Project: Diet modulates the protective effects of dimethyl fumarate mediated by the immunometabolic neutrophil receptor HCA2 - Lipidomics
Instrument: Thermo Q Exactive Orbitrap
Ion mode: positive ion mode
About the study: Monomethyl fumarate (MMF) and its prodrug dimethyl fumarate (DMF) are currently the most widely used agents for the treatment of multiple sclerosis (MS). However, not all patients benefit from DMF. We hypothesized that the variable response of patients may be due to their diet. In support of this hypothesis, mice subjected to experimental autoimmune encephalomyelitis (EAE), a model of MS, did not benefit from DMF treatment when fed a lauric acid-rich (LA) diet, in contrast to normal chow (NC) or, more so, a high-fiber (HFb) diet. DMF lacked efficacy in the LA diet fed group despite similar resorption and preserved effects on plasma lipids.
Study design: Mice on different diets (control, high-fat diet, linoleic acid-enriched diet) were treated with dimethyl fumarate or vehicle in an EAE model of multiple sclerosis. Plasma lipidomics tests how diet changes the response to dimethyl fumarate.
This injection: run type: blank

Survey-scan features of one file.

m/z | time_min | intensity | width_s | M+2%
525.470 | 32.53 | 2.2e4 | 120 | -
935.862 | 32.53 | 2.2e4 | 37 | -
679.898 | 32.53 | 2.1e4 | 46 | -
1396.753 | 32.53 | 1.9e4 | 18 | -
569.942 | 32.56 | 2.9e4 | 38 | -
545.869 | 32.56 | 2.6e4 | 19 | -
1030.820 | 32.56 | 2.4e4 | 83 | -
1034.770 | 32.56 | 2.1e4 | 60 | -
537.952 | 32.56 | 2.1e4 | 26 | -
494.851 | 32.56 | 2.0e4 | 15 | -
1047.793 | 32.56 | 2.0e4 | 9 | -
628.375 | 32.56 | 1.8e4 | 15 | -
722.863 | 32.56 | 1.7e4 | 18 | -
499.905 | 32.58 | 2.8e4 | 590 | -
510.924 | 32.58 | 2.3e4 | 14 | -
481.853 | 32.60 | 2.6e4 | 22 | -
1277.773 | 32.60 | 2.1e4 | 11 | -
761.095 | 32.62 | 1.9e4 | 7 | -
483.459 | 32.62 | 1.8e4 | 19 | -
571.823 | 32.62 | 1.8e4 | 9 | -
493.910 | 32.64 | 2.2e4 | 19 | -
908.863 | 32.67 | 2.2e4 | 11 | -
882.761 | 32.67 | 2.1e4 | 116 | -
540.448 | 32.67 | 2.0e4 | 23 | -
483.478 | 32.69 | 2.4e4 | 71 | -
915.830 | 32.69 | 2.3e4 | 13 | -
607.510 | 32.69 | 2.2e4 | 37 | -
1210.788 | 32.69 | 1.8e4 | 11 | -
1318.741 | 32.72 | 2.6e4 | 60 | -
760.221 | 32.72 | 2.3e4 | 58 | -
594.572 | 32.72 | 2.3e4 | 159 | -
579.578 | 32.72 | 2.1e4 | 54 | -
970.766 | 32.72 | 2.1e4 | 26 | -
690.880 | 32.72 | 1.9e4 | 7 | -
659.875 | 32.72 | 1.7e4 | 15 | -
956.751 | 32.72 | 1.7e4 | 18 | -
1071.835 | 32.74 | 2.5e4 | 44 | -
966.831 | 32.74 | 2.0e4 | 11 | -
508.867 | 32.74 | 1.7e4 | 19 | -
952.811 | 32.76 | 2.8e4 | 135 | -
1342.785 | 32.76 | 2.4e4 | 29 | -
1020.796 | 32.76 | 2.4e4 | 15 | -
466.471 | 32.76 | 2.4e4 | 34 | -
811.853 | 32.76 | 2.3e4 | 36 | -
897.070 | 32.76 | 2.1e4 | 42 | -
1022.744 | 32.76 | 1.7e4 | 14 | -
666.684 | 32.78 | 2.3e4 | 11 | -
901.807 | 32.78 | 2.3e4 | 25 | -
638.947 | 32.78 | 1.7e4 | 19 | -
600.468 | 32.81 | 2.5e4 | 187 | -
860.898 | 32.81 | 2.0e4 | 53 | -
660.617 | 32.81 | 1.8e4 | 5 | -
816.839 | 32.81 | 1.7e4 | 12 | -
1220.825 | 32.83 | 2.3e4 | 122 | -
617.567 | 32.83 | 2.1e4 | 16 | -
486.918 | 32.83 | 1.9e4 | 31 | -
385.178 | 32.83 | 1.8e4 | 11 | -
764.809 | 32.85 | 2.5e4 | 42 | -
884.826 | 32.85 | 2.4e4 | 34 | -
591.589 | 32.85 | 2.1e4 | 31 | -
680.867 | 32.85 | 2.0e4 | 9 | -
607.609 | 32.85 | 1.9e4 | 9 | -
1106.741 | 32.85 | 1.9e4 | 12 | -
1038.754 | 32.87 | 2.5e4 | 54 | -
850.787 | 32.87 | 2.3e4 | 72 | -
898.842 | 32.87 | 2.2e4 | 18 | -
1193.791 | 32.87 | 2.1e4 | 13 | -
828.894 | 32.87 | 2.1e4 | 57 | -
693.108 | 32.87 | 2.1e4 | 20 | -
496.421 | 32.87 | 2.1e4 | 33 | -
933.791 | 32.87 | 2.0e4 | 5 | -
622.603 | 32.87 | 1.9e4 | 8 | -
790.852 | 32.87 | 1.9e4 | 11 | -
694.883 | 32.87 | 1.9e4 | 9 | -
483.459 | 32.87 | 1.7e4 | 8 | -
340.157 | 32.89 | 1.8e4 | 48 | -
761.095 | 32.89 | 1.5e4 | 9 | -
682.887 | 32.92 | 3.3e4 | 253 | -
1074.821 | 32.92 | 3.1e4 | 330 | -
1111.793 | 32.92 | 2.2e4 | 12 | -
469.329 | 32.92 | 1.8e4 | 24 | -
1009.807 | 32.92 | 1.7e4 | 33 | -
482.406 | 32.94 | 2.1e4 | 21 | -
690.880 | 32.94 | 2.1e4 | 11 | -
573.850 | 32.94 | 1.8e4 | 12 | -
556.944 | 32.96 | 2.5e4 | 136 | -
1003.847 | 32.96 | 2.3e4 | 58 | -
546.832 | 32.96 | 2.2e4 | 26 | -
934.803 | 32.96 | 2.0e4 | 11 | -
424.363 | 32.96 | 2.0e4 | 38 | -
774.921 | 32.96 | 1.9e4 | 25 | -
846.498 | 32.99 | 5.1e4 | 881 | -
923.818 | 32.99 | 4.6e4 | 853 | -
1396.755 | 32.99 | 2.5e4 | 8 | -
1155.809 | 32.99 | 2.4e4 | 12 | -
666.591 | 32.99 | 2.2e4 | 111 | -
632.652 | 32.99 | 1.8e4 | 16 | -
641.838 | 32.99 | 1.7e4 | 21 | -
1073.812 | 33.01 | 4.5e4 | 820 | -
858.838 | 33.01 | 2.6e4 | 69 | -
747.886 | 33.01 | 2.3e4 | 50 | -
919.818 | 33.01 | 2.1e4 | 22 | -
1016.802 | 33.01 | 2.0e4 | 57 | -
1184.756 | 33.01 | 2.0e4 | 11 | -
1084.787 | 33.01 | 1.8e4 | 12 | -
902.777 | 33.01 | 1.7e4 | 18 | -
660.617 | 33.01 | 1.7e4 | 11 | -
1199.754 | 33.03 | 2.1e4 | 19 | -
676.864 | 33.03 | 2.0e4 | 15 | -
859.816 | 33.06 | 2.6e4 | 43 | -
930.776 | 33.06 | 2.2e4 | 21 | -
545.869 | 33.06 | 2.0e4 | 7 | -
789.750 | 33.08 | 3.2e4 | 335 | -
922.839 | 33.08 | 2.4e4 | 24 | -
675.878 | 33.08 | 2.4e4 | 45 | -
1022.824 | 33.08 | 2.2e4 | 46 | -
882.760 | 33.08 | 2.2e4 | 14 | -
614.819 | 33.08 | 2.2e4 | 38 | -
1033.045 | 33.10 | 2.0e4 | 29 | -
510.924 | 33.10 | 2.0e4 | 22 | -
594.572 | 33.10 | 1.7e4 | 7 | -
582.497 | 33.13 | 2.3e4 | 152 | -
589.535 | 33.13 | 2.2e4 | 18 | -
705.694 | 33.13 | 1.9e4 | 16 | -
984.781 | 33.13 | 1.9e4 | 19 | -
878.815 | 33.15 | 1.9e4 | 37 | -
424.363 | 33.17 | 2.1e4 | 30 | -
533.473 | 33.17 | 2.1e4 | 42 | -
1332.753 | 33.19 | 3.0e4 | 31 | -
1130.787 | 33.19 | 2.8e4 | 49 | -
975.820 | 33.19 | 2.5e4 | 50 | -
1043.806 | 33.19 | 2.4e4 | 28 | -
881.834 | 33.19 | 2.4e4 | 60 | -
1277.764 | 33.19 | 2.0e4 | 13 | -
954.753 | 33.19 | 2.0e4 | 16 | -
690.880 | 33.19 | 1.8e4 | 15 | -
1019.029 | 33.19 | 1.7e4 | 5 | -
694.716 | 33.19 | 1.5e4 | 8 | -
833.869 | 33.21 | 1.8e4 | 13 | -
1030.819 | 33.24 | 2.8e4 | 59 | -
1155.809 | 33.24 | 2.4e4 | 18 | -
696.821 | 33.24 | 2.0e4 | 9 | -
540.447 | 33.24 | 2.0e4 | 17 | -
824.769 | 33.24 | 1.7e4 | 13 | -
900.784 | 33.26 | 3.0e4 | 43 | -
709.872 | 33.26 | 2.0e4 | 9 | -
829.083 | 33.28 | 2.4e4 | 97 | -
526.431 | 33.28 | 2.3e4 | 65 | -
845.804 | 33.28 | 2.3e4 | 47 | -
935.862 | 33.28 | 2.2e4 | 12 | -
301.141 | 33.28 | 2.0e4 | 42 | -
462.503 | 33.28 | 1.8e4 | 8 | -
1184.760 | 33.28 | 1.7e4 | 10 | -
1209.783 | 33.30 | 2.6e4 | 49 | -
595.584 | 33.30 | 2.0e4 | 100 | -
573.850 | 33.30 | 1.5e4 | 7 | -
1318.737 | 33.32 | 2.7e4 | 28 | -
1131.767 | 33.32 | 2.6e4 | 38 | -
623.636 | 33.32 | 2.5e4 | 127 | -
1047.793 | 33.32 | 2.4e4 | 30 | -
802.868 | 33.32 | 2.3e4 | 22 | -
901.808 | 33.32 | 2.2e4 | 23 | -
898.842 | 33.32 | 2.2e4 | 9 | -
886.769 | 33.32 | 2.0e4 | 10 | -
970.766 | 33.32 | 1.9e4 | 7 | -
628.834 | 33.32 | 1.9e4 | 8 | -
1071.836 | 33.35 | 2.8e4 | 7 | -
1121.998 | 33.35 | 2.7e4 | 144 | -
1130.786 | 33.35 | 2.6e4 | 14 | -
571.822 | 33.35 | 2.6e4 | 22 | -
591.589 | 33.35 | 2.5e4 | 56 | -
1125.805 | 33.35 | 2.5e4 | 60 | -
1220.822 | 33.35 | 2.4e4 | 28 | -
704.861 | 33.35 | 2.2e4 | 9 | -
708.511 | 33.35 | 2.2e4 | 16 | -
394.347 | 33.35 | 2.1e4 | 22 | -
1145.782 | 33.35 | 2.0e4 | 10 | -
978.884 | 33.35 | 1.9e4 | 11 | -
777.859 | 33.35 | 1.9e4 | 10 | -
745.859 | 33.37 | 2.0e4 | 24 | -
595.533 | 33.37 | 1.9e4 | 13 | -
886.850 | 33.39 | 2.8e4 | 139 | -
1314.751 | 33.39 | 2.5e4 | 8 | -
660.616 | 33.39 | 2.0e4 | 13 | -
1721.956 | 33.42 | 2.5e4 | 50 | -
790.852 | 33.42 | 2.3e4 | 17 | -
985.809 | 33.42 | 1.8e4 | 13 | -
1128.794 | 33.44 | 5.0e4 | 816 | -
954.838 | 33.44 | 3.0e4 | 304 | -
832.797 | 33.44 | 2.5e4 | 61 | -
490.870 | 33.44 | 2.4e4 | 102 | -
594.571 | 33.44 | 2.3e4 | 12 | -
896.880 | 33.44 | 2.2e4 | 24 | -
1328.769 | 33.46 | 3.5e4 | 309 | -
632.585 | 33.46 | 2.5e4 | 12 | -
874.786 | 33.46 | 2.1e4 | 16 | -
589.535 | 33.46 | 1.6e4 | 14 | -
1049.764 | 33.49 | 2.6e4 | 19 | -
854.856 | 33.49 | 2.1e4 | 27 | -
559.885 | 33.49 | 2.0e4 | 11 | -
